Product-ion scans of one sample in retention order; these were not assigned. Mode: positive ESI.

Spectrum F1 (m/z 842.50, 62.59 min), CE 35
m/z: 321.23 378.99 421.33 465.91 473.50 477.97 558.64 565.97 572.45 621.31 665.36 672.57 698.28 714.68 715.35 747.63 753.32 757.73 763.47 781.95 785.14 788.48 793.93 807.15 808.86 810.60 819.07 819.90 821.61 823.59 824.60 825.36 826.50 828.97 831.62 832.82
norm. int.: 5 4 4 13 20 8 5 24 12 11 3 14 7 4 8 32 19 14 24 13 5 13 23 8 15 6 9 15 12 6 54 100 10 30 6 13

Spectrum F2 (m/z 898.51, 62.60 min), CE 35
m/z: 788.30 807.03 810.47 811.54 843.24 864.72 869.53 876.09 878.76 881.06 881.76 883.01 884.73
norm. int.: 35 36 100 84 67 77 44 42 41 96 68 80 72

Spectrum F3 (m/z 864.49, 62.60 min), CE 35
m/z: 382.20 481.45 495.41 496.32 594.42 595.52 604.46 605.41 705.53 706.58 733.46 751.54 752.51 753.51 803.64
norm. int.: 1 2 5 1 4 2 4 2 8 4 4 100 47 2 1

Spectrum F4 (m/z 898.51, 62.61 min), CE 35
m/z: 405.93 768.61 805.17 810.54 811.47 821.02 869.56 874.72 881.07 882.48 884.94
norm. int.: 49 34 34 100 83 40 30 30 81 79 51

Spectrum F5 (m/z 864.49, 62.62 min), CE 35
m/z: 382.32 495.38 496.48 594.42 604.44 605.56 705.53 706.59 733.47 734.44 751.53 752.54 753.62 802.59 846.53
norm. int.: 1 6 1 4 4 1 7 3 3 1 100 42 1 1 1

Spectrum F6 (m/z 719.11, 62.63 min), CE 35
m/z: 405.91 521.87 526.31 550.44 684.49 691.43 692.34 694.20 705.57 707.19 708.31 709.26 710.41
norm. int.: 10 4 4 4 7 5 6 8 8 100 7 53 5

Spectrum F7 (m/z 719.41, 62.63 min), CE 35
m/z: 405.74 550.39 666.97 671.24 694.08 694.89 695.91 696.53 703.92 704.69 705.49 707.17 707.96 709.31 710.60
norm. int.: 9 7 5 5 10 7 7 18 12 9 9 63 20 100 9

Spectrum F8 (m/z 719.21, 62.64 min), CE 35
m/z: 406.06 692.82 693.99 696.31 703.21 704.43 705.35 706.57 707.49 709.30
norm. int.: 9 6 8 7 8 8 14 8 100 68

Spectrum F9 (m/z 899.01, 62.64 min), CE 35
m/z: 739.42 810.61 811.67 828.25 830.74 831.52 843.34 846.13 864.87 865.80 869.17 881.07 882.92
norm. int.: 35 100 33 28 47 28 38 35 41 33 39 50 50

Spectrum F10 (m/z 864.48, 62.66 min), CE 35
m/z: 382.26 481.40 495.41 496.43 594.48 595.52 604.46 605.50 705.54 706.59 733.56 734.58 751.52 752.53 753.57 802.64
norm. int.: 1 2 6 2 4 2 4 3 9 4 3 1 100 48 3 1

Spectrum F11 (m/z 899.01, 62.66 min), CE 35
m/z: 810.54 811.61 835.29 836.13 864.74 881.12 881.96 882.88 884.90 886.71
norm. int.: 100 32 41 33 86 55 34 42 31 56

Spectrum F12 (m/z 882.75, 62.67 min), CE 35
m/z: 770.19 810.55 811.56 850.16 862.97
norm. int.: 59 95 64 100 79

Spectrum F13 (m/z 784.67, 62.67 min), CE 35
m/z: 406.17 739.22 745.22 760.15 763.73 767.06 770.87 773.80 775.03
norm. int.: 81 54 98 58 89 77 87 100 71

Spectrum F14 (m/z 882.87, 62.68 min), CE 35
m/z: 406.16 769.37 810.59 811.54 843.31 846.16 850.01 863.29 863.98 864.94 866.78 868.90 869.63
norm. int.: 28 72 100 48 42 22 20 55 22 20 23 22 21

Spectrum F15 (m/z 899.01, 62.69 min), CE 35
m/z: 810.57 811.56 835.27 840.77 848.46 860.47 862.40 864.55 869.72 871.77 878.37 880.96 881.66 882.87
norm. int.: 100 27 48 33 27 33 34 42 83 29 32 49 51 57

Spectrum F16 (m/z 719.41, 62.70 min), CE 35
m/z: 405.96 601.06 627.72 631.15 657.85 684.02 685.53 696.87 698.57 704.08 707.37 708.15 709.21 710.07
norm. int.: 10 9 8 9 14 14 10 12 9 16 100 11 40 9

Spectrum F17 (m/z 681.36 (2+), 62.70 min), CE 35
m/z: 230.19 261.36 262.18 360.37 361.23 495.93 501.37 524.19 550.86 588.83 594.28 609.45 614.93 655.52 658.66 705.44 706.41 710.46 728.35 732.00 733.85 741.33 744.61 755.73 768.21 772.44 779.79 826.23 838.47 839.27 884.09 889.65 899.94 1001.60 1131.86 1132.49
norm. int.: 5 2 2 2 11 6 2 31 3 3 3 9 3 3 4 2 4 3 2 2 3 2 5 3 7 2 3 2 100 3 3 3 3 27 6 49

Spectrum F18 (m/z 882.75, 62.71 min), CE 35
m/z: 405.99 769.48 778.48 810.66 811.60 843.46 846.39 847.75 859.56 870.17
norm. int.: 35 31 21 100 44 26 30 27 31 30

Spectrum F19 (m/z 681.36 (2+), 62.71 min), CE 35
m/z: 230.09 233.83 262.33 361.21 365.22 435.86 496.25 511.94 524.20 525.17 534.17 553.47 594.31 595.78 609.54 610.69 613.72 652.49 706.27 707.02 732.60 736.39 768.22 772.52 773.38 782.40 838.47 839.56 871.86 968.00 1001.70 1002.54 1101.75 1132.37 1133.46 1229.31
norm. int.: 17 10 6 37 2 3 5 2 48 2 3 3 3 3 13 12 5 3 17 2 22 15 6 2 2 4 100 35 2 2 19 9 2 74 30 4

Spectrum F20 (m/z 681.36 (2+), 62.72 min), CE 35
m/z: 230.15 262.20 361.19 495.53 501.35 524.19 550.87 552.43 594.43 602.34 609.48 621.09 633.93 662.98 668.49 671.76 693.41 709.05 719.42 727.32 734.24 739.01 740.35 742.82 768.25 771.74 772.62 807.76 810.65 823.65 838.51 871.45 875.18 979.79 1001.49 1132.40
norm. int.: 12 4 20 3 2 32 3 1 9 2 6 2 1 2 5 3 3 2 5 3 1 2 3 2 4 5 3 2 2 2 100 2 3 2 29 58

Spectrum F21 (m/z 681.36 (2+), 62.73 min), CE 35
m/z: 230.14 262.01 361.09 496.15 501.30 524.09 525.17 594.45 609.31 615.33 621.01 642.51 665.34 667.70 668.40 671.66 735.88 740.21 741.59 742.31 768.27 772.54 781.22 797.77 824.06 838.44 839.61 922.39 931.28 1001.55 1002.74 1132.31 1133.44
norm. int.: 11 5 12 1 2 40 2 7 8 1 3 1 2 2 1 2 2 2 2 2 5 5 1 2 1 100 15 1 2 21 3 50 10

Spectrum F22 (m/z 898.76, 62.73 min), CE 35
m/z: 682.26 809.62 810.69 811.51 820.92 860.11 864.50 878.34 881.44 882.82 883.43 885.53
norm. int.: 37 55 90 38 42 56 53 63 100 78 43 40

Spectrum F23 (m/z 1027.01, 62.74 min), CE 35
m/z: 810.49 835.37 851.88 877.56 917.06 960.49 961.21 984.94 985.72 987.16 989.42 1001.25 1006.28 1009.00
norm. int.: 86 60 40 46 51 74 52 76 59 82 50 62 52 100

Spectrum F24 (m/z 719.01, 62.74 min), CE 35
m/z: 548.63 603.54 682.22 692.64 693.81 695.43 696.52 698.33 700.56 703.82 704.65 705.63 707.44 709.31 710.30
norm. int.: 10 9 7 10 8 9 25 14 7 14 8 22 100 73 10

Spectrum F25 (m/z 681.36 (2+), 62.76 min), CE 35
m/z: 230.12 262.13 361.05 495.69 501.44 524.16 535.91 550.80 594.43 609.49 615.48 620.94 648.21 654.38 661.24 664.39 729.72 741.80 768.30 772.61 774.48 775.55 778.86 805.01 810.20 819.09 821.00 833.03 838.56 871.28 922.31 1001.65 1132.34
norm. int.: 11 4 13 2 2 30 1 3 5 8 1 2 2 2 2 2 1 2 5 4 1 3 2 3 1 1 1 1 100 1 1 31 53

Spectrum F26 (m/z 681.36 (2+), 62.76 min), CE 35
m/z: 230.42 261.94 361.19 362.20 364.97 408.06 494.48 496.06 503.61 524.13 524.98 594.36 609.30 655.50 656.12 663.37 676.25 738.64 740.25 741.40 768.40 772.67 838.46 839.56 922.25 985.98 1001.45 1002.54 1033.98 1100.33 1101.49 1114.88 1132.36 1133.48 1229.02
norm. int.: 1 8 16 1 1 2 2 1 2 43 6 13 12 6 4 1 3 1 1 1 7 5 100 29 3 4 18 12 2 1 1 2 43 17 2

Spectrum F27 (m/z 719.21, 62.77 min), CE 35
m/z: 405.90 526.35 592.20 664.97 692.32 695.18 696.09 705.03 706.45 707.38 708.04 709.20 709.83
norm. int.: 15 9 11 15 10 14 10 26 13 100 15 46 12

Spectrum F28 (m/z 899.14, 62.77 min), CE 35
m/z: 805.47 810.62 811.61 822.56 835.41 859.13 861.63 862.87 864.90 874.71 880.81 882.84 883.64 884.56 887.55
norm. int.: 44 85 55 34 43 100 44 47 59 35 50 52 37 70 45

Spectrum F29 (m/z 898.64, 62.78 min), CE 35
m/z: 810.55 811.63 835.06 858.83 859.83 864.50 868.19 869.25 874.53 878.84 881.04 882.70
norm. int.: 100 26 26 21 23 52 28 39 51 24 41 42

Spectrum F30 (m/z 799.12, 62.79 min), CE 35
m/z: 405.82 550.54 713.54 734.21 745.36 768.77 771.25 778.39 779.42 780.71 781.76 783.59
norm. int.: 28 23 21 30 34 28 53 45 60 36 24 100

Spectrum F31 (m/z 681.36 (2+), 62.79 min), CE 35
m/z: 230.07 231.08 262.00 262.89 361.12 362.16 495.34 496.21 501.67 524.11 525.20 550.96 594.48 595.56 609.47 610.44 622.22 661.23 665.81 666.75 741.33 744.20 756.19 768.20 769.24 772.54 838.43 839.56 840.62 872.63 1001.57 1002.52 1003.62 1132.39 1133.42 1134.33
norm. int.: 12 2 7 2 21 5 2 2 4 50 21 3 8 4 10 3 2 2 2 2 3 1 1 11 3 3 100 68 2 1 19 17 1 49 52 1

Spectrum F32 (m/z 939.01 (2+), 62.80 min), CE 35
m/z: 455.30 583.51 682.60 693.93 707.53 725.40 781.34 806.00 815.10 830.93 840.03 842.76 855.37 856.14 864.57 865.25 880.50 883.31 889.58 912.84 921.66 965.46 996.36 1004.00 1046.86 1145.73 1152.64 1153.57 1195.64 1196.72 1276.70 1294.64 1295.70 1381.60 1382.79 1482.71
norm. int.: 8 73 19 9 13 36 10 10 18 8 25 8 10 25 65 11 22 8 68 10 13 9 14 8 10 12 24 12 34 12 18 100 44 16 9 22

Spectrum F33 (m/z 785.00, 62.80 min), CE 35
m/z: 406.01 734.45 745.47 766.99 769.23 770.88 774.95
norm. int.: 38 55 100 47 57 47 35

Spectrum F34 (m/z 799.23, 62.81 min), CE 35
m/z: 713.21 714.37 742.65 745.15 768.95 770.66 774.51 778.76 781.27 782.25 785.02 788.89
norm. int.: 30 25 29 38 100 29 32 44 39 34 47 27

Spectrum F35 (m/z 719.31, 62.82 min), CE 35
m/z: 405.87 522.08 550.38 658.76 664.60 669.78 676.57 694.36 695.06 696.28 705.45 706.34 707.41 709.35
norm. int.: 13 6 7 7 7 7 6 7 11 10 24 23 91 100

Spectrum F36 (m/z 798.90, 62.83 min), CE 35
m/z: 405.92 713.60 739.31 769.09 771.02 779.15 781.40 783.74 785.00 788.31
norm. int.: 51 28 63 29 45 40 57 47 100 47

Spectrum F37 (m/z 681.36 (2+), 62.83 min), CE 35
m/z: 230.19 231.22 262.08 361.12 362.06 495.92 501.43 524.19 525.29 550.80 551.46 594.39 595.43 609.39 610.56 621.17 654.04 666.62 671.90 724.06 741.50 767.78 768.40 769.40 772.42 819.70 838.46 839.54 922.40 1001.56 1002.55 1132.35 1133.40
norm. int.: 9 1 5 20 2 3 3 44 7 1 1 8 3 9 3 2 3 1 1 1 2 3 5 2 4 1 100 32 1 21 10 48 25

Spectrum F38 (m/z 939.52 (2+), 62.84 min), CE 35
m/z: 583.47 682.30 707.36 725.56 726.73 815.04 818.50 831.17 840.02 856.22 864.63 880.41 881.04 889.62 912.57 916.18 921.51 996.46 1003.47 1004.36 1030.71 1041.64 1096.53 1119.55 1152.58 1195.70 1276.58 1294.71 1295.79 1381.80 1422.62 1464.73 1482.53 1483.64 1709.38 1850.93
norm. int.: 63 13 10 33 5 19 6 8 12 27 39 9 9 66 16 6 16 6 14 7 9 6 6 7 28 22 7 100 24 14 10 15 32 7 7 27

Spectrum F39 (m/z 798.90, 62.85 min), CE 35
m/z: 759.29 766.72 768.59 776.57 778.55 779.82 785.52 786.14 787.83
norm. int.: 53 47 48 92 74 47 100 47 65

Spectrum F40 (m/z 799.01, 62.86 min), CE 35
m/z: 405.87 658.90 701.32 713.44 739.45 745.48 759.72 769.29 770.21 779.25 781.77 783.54
norm. int.: 45 41 26 43 40 27 25 44 28 75 52 100

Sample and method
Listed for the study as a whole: food metagenome, blank sample
Acquired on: LTQ-FT (Thermo Fisher Scientific)
This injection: food: Cheese (Parmesan); organism: food metagenome
Data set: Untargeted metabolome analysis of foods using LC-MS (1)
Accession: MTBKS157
